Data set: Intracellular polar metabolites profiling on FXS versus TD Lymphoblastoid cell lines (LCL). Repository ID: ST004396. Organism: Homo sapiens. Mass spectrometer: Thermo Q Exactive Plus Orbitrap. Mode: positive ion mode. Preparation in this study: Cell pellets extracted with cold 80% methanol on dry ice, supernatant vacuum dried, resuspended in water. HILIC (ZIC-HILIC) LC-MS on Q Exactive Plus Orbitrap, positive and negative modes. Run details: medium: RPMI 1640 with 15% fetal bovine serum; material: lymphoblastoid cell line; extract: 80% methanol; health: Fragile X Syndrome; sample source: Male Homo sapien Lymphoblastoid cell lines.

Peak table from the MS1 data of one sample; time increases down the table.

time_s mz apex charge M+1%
564 246.242 3.1e4 - -
564 87.056 3.0e4 - -
566 203.006 2.6e5 1 14
566 414.884 2.3e5 - -
566 459.902 7.2e4 - -
566 316.961 4.9e4 - -
566 179.048 4.1e4 - -
566 112.040 4.1e4 - -
566 658.741 3.8e4 - -
566 221.076 3.7e4 - -
566 383.217 3.6e4 - -
566 526.431 3.0e4 - -
566 260.010 2.9e4 - -
566 105.045 2.7e4 - -
566 132.166 2.5e4 - -
566 268.103 2.5e4 - -
567 357.933 2.7e5 1 18
567 336.894 2.6e5 - -
567 300.983 1.3e5 - -
567 310.086 1.1e5 1 27
567 218.984 7.5e4 - -
567 373.911 5.9e4 - -
567 106.050 4.0e4 - -
567 236.957 3.7e4 - -
567 293.098 3.6e4 - -
567 162.076 3.3e4 - -
567 300.201 3.2e4 - -
567 573.819 3.0e4 - -
567 578.775 2.9e4 - -
567 235.092 2.8e4 - -
567 124.052 2.4e4 - -
567 275.934 2.3e4 - -
569 134.045 2.3e5 - -
569 98.985 2.3e5 - -
569 103.956 5.0e4 - -
569 99.044 4.8e4 - -
569 88.040 3.9e4 - -
569 259.957 3.1e4 - -
569 174.149 3.0e4 - -
569 476.827 2.9e4 - -
569 233.914 2.8e4 - -
569 150.112 2.7e4 - -
569 199.169 2.6e4 - -
569 160.133 2.2e4 - -
570 243.026 3.4e5 - -
570 140.011 1.3e5 - -
570 145.049 1.2e5 - -
570 97.029 7.2e4 - -
570 310.095 4.4e4 - -
570 396.860 4.4e4 - -
570 556.793 2.9e4 - -
570 207.138 2.6e4 - -
570 131.156 2.6e4 - -
570 278.881 2.4e4 - -
570 133.086 2.1e4 - -
570 111.044 2.1e4 - -
572 288.084 2.6e5 - -
572 433.886 1.4e5 - -
572 306.094 1.3e5 - -
572 461.918 1.1e5 - -
572 261.037 4.6e4 - -
572 248.087 4.4e4 - -
572 195.088 3.2e4 - -
572 482.996 3.0e4 - -
572 110.097 2.2e4 - -
573 438.842 3.3e5 - -
573 260.053 1.3e5 - -
573 283.019 1.3e5 - -
573 358.876 5.5e4 - -
573 127.039 4.7e4 - -
573 500.022 4.3e4 - -
573 357.055 4.0e4 - -
573 313.175 3.1e4 - -
573 76.040 2.2e4 - -
573 680.723 2.1e4 - -
573 302.981 1.9e4 - -
574 335.073 4.1e5 1 12
574 104.103 6.7e4 - -
574 140.143 2.6e4 - -
576 124.035 3.6e4 - -
576 155.010 3.5e4 - -
576 176.143 3.2e4 - -
577 125.043 3.3e5 - -
577 184.048 1.5e5 - -
577 460.824 9.2e4 - -
577 183.975 4.7e4 - -
577 261.109 4.0e4 - -
577 122.097 2.9e4 - -
577 377.228 2.5e4 - -
577 105.954 2.4e4 - -
577 158.922 2.2e4 - -
579 284.206 1.3e5 - -
579 223.074 1.2e5 - -
579 217.104 5.9e4 - -
579 430.861 5.2e4 - -
579 240.142 4.1e4 - -
579 261.131 2.8e4 - -
579 81.070 2.7e4 - -
580 436.865 7.3e4 - -
580 224.128 3.5e4 - -
